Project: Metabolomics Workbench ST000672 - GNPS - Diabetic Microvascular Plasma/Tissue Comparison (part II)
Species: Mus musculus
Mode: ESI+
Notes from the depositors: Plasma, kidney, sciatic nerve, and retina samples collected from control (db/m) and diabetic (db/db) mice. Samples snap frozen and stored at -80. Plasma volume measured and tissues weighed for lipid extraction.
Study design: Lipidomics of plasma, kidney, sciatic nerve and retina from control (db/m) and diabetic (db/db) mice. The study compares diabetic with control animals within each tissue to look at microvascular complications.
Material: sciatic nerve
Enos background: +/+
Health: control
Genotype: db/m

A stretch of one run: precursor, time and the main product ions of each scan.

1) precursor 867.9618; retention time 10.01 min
- (88.1132,1000)
- (89.1161,289)
- (184.0697,123)
- (547.4684,634)
- (549.4906,931)
- (550.4973,153)
- (573.4867,475)
- (575.5026,774)
- (599.5026,148)
- (601.5065,185)
- (601.5398,123)
- (684.6068,316)
- (808.5805,257)
- (850.7650,176)

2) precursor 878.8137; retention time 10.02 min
- (102.1288,547)
- (596.4687,37)
- (598.4850,43)
- (875.7034,25)
- (878.8047,1000)

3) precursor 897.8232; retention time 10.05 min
- (261.2203,54)
- (263.2362,47)
- (337.2722,40)
- (597.4846,367)
- (598.4869,626)
- (599.4980,709)
- (600.5016,1000)
- (601.5153,372)
- (602.5173,633)
- (604.5349,41)
- (626.5212,34)
- (862.7298,139)
- (880.7391,997)
- (894.8966,52)

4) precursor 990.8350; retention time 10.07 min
- (88.1133,135)
- (184.0710,45)
- (576.5043,62)
- (873.7090,39)
- (874.7353,40)
- (875.7327,52)
- (889.7260,59)
- (902.7330,139)
- (902.7644,46)
- (903.7446,451)
- (929.7083,33)
- (972.7180,78)
- (973.6672,367)
- (990.8415,1000)

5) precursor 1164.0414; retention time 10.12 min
- (264.2654,19)
- (427.2997,29)
- (614.6160,33)
- (632.6313,104)
- (650.6400,29)
- (1058.9221,672)
- (1076.9354,185)
- (1164.0420,1000)

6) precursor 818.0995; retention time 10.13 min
- (86.0940,29)
- (124.9963,46)
- (184.0734,1000)
- (185.0804,70)
- (186.0770,42)
- (339.2734,76)
- (553.4199,170)
- (633.5704,169)
- (633.6019,78)
- (730.5664,56)
- (730.5836,84)
- (760.5849,157)
- (800.7844,59)

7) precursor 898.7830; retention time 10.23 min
- (245.2252,44)
- (261.2201,67)
- (263.2350,107)
- (265.2509,55)
- (337.2719,75)
- (339.2874,91)
- (575.4993,41)
- (599.4966,780)
- (601.5112,952)
- (603.5253,303)
- (863.7408,174)
- (881.7487,974)
- (895.9105,73)
- (898.7753,1000)

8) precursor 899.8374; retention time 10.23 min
- (261.2201,45)
- (263.2354,77)
- (337.2718,46)
- (339.2878,61)
- (340.2915,40)
- (599.4968,600)
- (600.5002,816)
- (601.5117,703)
- (602.5150,880)
- (603.5323,196)
- (604.5297,304)
- (864.7447,162)
- (882.7523,1000)
- (896.9084,65)

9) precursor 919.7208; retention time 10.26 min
- (88.1136,1000)
- (89.1164,109)
- (613.8882,42)
- (614.8961,88)
- (903.7330,21)
- (916.9187,36)
- (919.7079,530)

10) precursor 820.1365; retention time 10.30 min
- (184.0727,292)
- (523.4708,708)
- (523.4922,123)
- (547.4734,346)
- (549.4883,1000)
- (549.5085,243)
- (551.5092,569)
- (575.4979,678)
- (575.5093,129)
- (577.5304,129)
- (733.5518,182)

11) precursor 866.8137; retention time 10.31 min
- (88.1144,159)
- (184.0729,19)
- (549.4849,25)
- (550.4800,43)
- (551.5027,22)
- (552.4982,24)
- (567.5019,22)
- (574.4852,15)
- (577.5168,28)
- (578.5260,20)
- (683.5894,36)
- (807.5743,35)
- (807.6061,22)
- (866.8090,1000)

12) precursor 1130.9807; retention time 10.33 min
- (262.2544,16)
- (264.2695,41)
- (356.0867,15)
- (602.5806,42)
- (628.5972,70)
- (630.6173,50)
- (646.5999,24)
- (1112.9713,575)
- (1130.9839,1000)

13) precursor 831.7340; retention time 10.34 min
- (184.0705,34)
- (263.2361,18)
- (313.2765,17)
- (549.4850,214)
- (551.5004,316)
- (575.4988,550)
- (577.5160,235)
- (603.5328,37)
- (690.6454,135)
- (716.6590,18)
- (730.5662,25)
- (744.5577,17)
- (813.7228,22)
- (831.7386,1000)

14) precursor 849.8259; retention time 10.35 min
- (239.2377,33)
- (263.2371,41)
- (549.4858,357)
- (550.4891,506)
- (551.5010,376)
- (552.5039,545)
- (575.5004,693)
- (576.5043,1000)
- (577.5162,328)
- (578.5189,506)
- (603.5338,49)
- (604.5367,122)
- (832.7440,92)
- (847.0574,40)

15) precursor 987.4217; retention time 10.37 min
- (88.1137,112)
- (102.1289,63)
- (103.1321,19)
- (130.1603,9)
- (184.0726,30)
- (872.7039,100)
- (886.7260,57)
- (900.7357,391)
- (905.7400,57)
- (905.7712,23)
- (984.2709,12)
- (987.4177,1000)

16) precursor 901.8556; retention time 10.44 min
- (263.2365,62)
- (265.2524,51)
- (339.2889,62)
- (599.5002,165)
- (600.5034,284)
- (601.5139,741)
- (602.5176,1000)
- (603.5302,566)
- (604.5327,767)
- (606.5473,61)
- (628.5352,54)
- (866.7631,108)
- (884.7719,650)
- (898.9218,59)

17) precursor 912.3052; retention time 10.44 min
- (591.5295,205)
- (601.5153,141)
- (602.5157,95)
- (603.5269,211)
- (604.5303,78)
- (607.8491,169)
- (608.8568,251)
- (609.8661,202)
- (610.8734,133)
- (611.8739,87)
- (613.5185,107)
- (615.5339,115)
- (895.7770,70)
- (912.3099,1000)

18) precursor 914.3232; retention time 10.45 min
- (184.0723,35)
- (599.5014,81)
- (601.5142,819)
- (603.5339,60)
- (609.8641,246)
- (610.8700,292)
- (611.8760,232)
- (612.8834,105)
- (613.8917,47)
- (615.5294,893)
- (617.5460,796)
- (629.5485,46)
- (897.7862,228)
- (914.3217,1000)

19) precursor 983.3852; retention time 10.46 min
- (88.1136,133)
- (100.1134,1000)
- (602.5182,101)
- (603.5257,310)
- (605.5356,141)
- (882.7473,144)
- (896.7050,184)
- (900.7548,110)
- (923.7290,107)
- (966.8261,123)
- (983.3784,409)

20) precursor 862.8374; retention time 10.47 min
- (263.2357,35)
- (265.2518,37)
- (549.4844,141)
- (561.4837,127)
- (563.4983,965)
- (565.5146,568)
- (575.4983,727)
- (577.5142,754)
- (589.5139,1000)
- (591.5294,396)
- (603.5303,491)
- (617.5468,53)
- (845.7540,113)
- (860.0269,40)

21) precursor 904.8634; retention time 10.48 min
- (266.2541,20)
- (577.5062,21)
- (602.5204,54)
- (603.5306,389)
- (604.5345,951)
- (605.5377,1000)
- (606.5490,56)
- (607.5515,56)
- (887.7902,117)
- (901.9349,22)

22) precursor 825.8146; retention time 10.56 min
- (551.5002,501)
- (552.5042,1000)

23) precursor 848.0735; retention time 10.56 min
- (184.0709,347)
- (548.4753,119)
- (549.4747,434)
- (550.4881,373)
- (552.4840,174)
- (574.4992,167)
- (575.5033,586)
- (576.4958,361)
- (576.5195,133)
- (577.4997,134)
- (602.5163,136)
- (662.6135,600)
- (760.5680,1000)
- (830.7480,120)

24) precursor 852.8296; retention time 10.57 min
- (550.4894,40)
- (551.4997,178)
- (552.5040,442)
- (553.5079,440)
- (577.5164,272)
- (578.5197,874)
- (579.5228,1000)
- (580.5381,24)
- (581.5338,32)
- (835.7628,23)

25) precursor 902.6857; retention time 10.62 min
- (265.2516,63)
- (339.2886,59)
- (575.5000,150)
- (577.5162,45)
- (601.5140,481)
- (603.5295,1000)
- (604.5632,58)
- (604.9530,66)
- (605.1450,63)
- (605.3271,51)
- (605.5427,407)
- (629.5469,169)
- (885.7849,324)
- (899.9305,58)

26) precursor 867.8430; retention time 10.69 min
- (551.4973,80)
- (552.5037,141)
- (565.5123,105)
- (566.5159,172)
- (567.5242,203)
- (568.5261,164)
- (577.5199,44)
- (578.5232,118)
- (579.5300,627)
- (580.5349,1000)
- (591.5400,48)
- (592.5384,177)
- (593.5413,398)
- (594.5450,475)

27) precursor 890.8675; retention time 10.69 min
- (265.2535,50)
- (563.5024,49)
- (575.5021,323)
- (577.5170,547)
- (589.5181,329)
- (591.5323,1000)
- (593.5461,281)
- (603.5320,698)
- (605.5476,248)
- (617.5477,627)
- (619.5646,166)
- (631.5637,26)
- (873.7884,142)
- (887.9697,44)

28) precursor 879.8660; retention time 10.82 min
- (551.5001,26)
- (552.5036,41)
- (577.5156,586)
- (578.5189,958)
- (579.5304,491)
- (580.5336,822)
- (605.5465,541)
- (606.5500,1000)
- (608.5631,33)
- (862.7856,38)
- (877.0070,29)

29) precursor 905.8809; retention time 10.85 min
- (575.5002,52)
- (576.5039,92)
- (577.5162,62)
- (578.5189,108)
- (603.5317,443)
- (604.5349,790)
- (605.5468,591)
- (606.5497,1000)
- (607.5623,90)
- (608.5659,175)
- (631.5614,86)
- (632.5668,204)
- (888.8037,64)
- (902.9387,24)

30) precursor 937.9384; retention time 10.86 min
- (88.1137,1000)
- (89.1169,109)
- (579.5317,33)
- (591.5713,104)
- (592.5728,174)
- (631.5654,22)
- (638.5494,24)
- (654.5498,33)
- (655.5499,24)
- (871.7641,41)
- (920.8109,61)
- (934.8198,27)
- (934.8859,31)
